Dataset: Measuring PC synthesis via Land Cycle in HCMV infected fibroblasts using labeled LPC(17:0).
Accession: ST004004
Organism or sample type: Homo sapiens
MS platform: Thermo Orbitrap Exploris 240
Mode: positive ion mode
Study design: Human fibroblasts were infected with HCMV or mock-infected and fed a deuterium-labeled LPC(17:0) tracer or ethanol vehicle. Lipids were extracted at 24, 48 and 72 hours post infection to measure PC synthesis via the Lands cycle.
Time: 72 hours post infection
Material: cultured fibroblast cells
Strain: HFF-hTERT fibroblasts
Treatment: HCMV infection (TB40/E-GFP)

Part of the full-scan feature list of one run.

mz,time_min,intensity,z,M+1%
296.2946,5.63,1.2e5,-,-
568.1910,5.63,1.1e5,-,-
249.2575,5.63,1.1e5,-,-
495.3077,5.63,9.6e4,-,-
772.5914,5.63,9.0e4,-,-
517.2897,5.63,7.8e4,-,-
465.2498,5.63,7.0e4,-,-
428.3226,5.63,6.2e4,-,-
732.5167,5.63,6.0e4,-,-
613.1809,5.63,6.0e4,-,-
511.2552,5.63,5.7e4,-,-
396.3320,5.63,5.5e4,-,-
516.2932,5.63,5.4e4,-,-
332.2923,5.65,8.5e4,-,-
419.3520,5.65,7.7e4,-,-
718.5010,5.65,7.5e4,-,-
492.4258,5.65,6.5e4,-,-
441.3727,5.65,6.2e4,-,-
677.5819,5.66,1.2e5,1,33
750.5271,5.66,1.2e5,1,37
383.3308,5.66,8.9e4,-,-
363.2530,5.66,6.6e4,-,-
578.4178,5.68,1.2e5,-,-
835.2368,5.68,6.8e4,-,-
402.2082,5.68,5.0e4,-,-
825.6763,5.69,2.0e5,-,-
494.4566,5.69,5.5e4,-,-
682.5456,5.70,1.1e5,-,-
538.1445,5.70,9.5e4,-,-
281.0511,5.70,7.1e4,-,-
223.0636,5.70,6.4e4,-,-
1125.6881,5.70,4.9e4,-,-
402.3214,5.72,5.2e5,1,25
724.5117,5.72,1.3e5,1,37
342.3365,5.72,9.3e4,-,-
531.2716,5.72,6.9e4,-,-
519.4883,5.72,6.2e4,-,-
692.4853,5.72,5.5e4,1,44
436.3427,5.73,6.5e4,-,-
728.5877,5.73,5.8e4,-,-
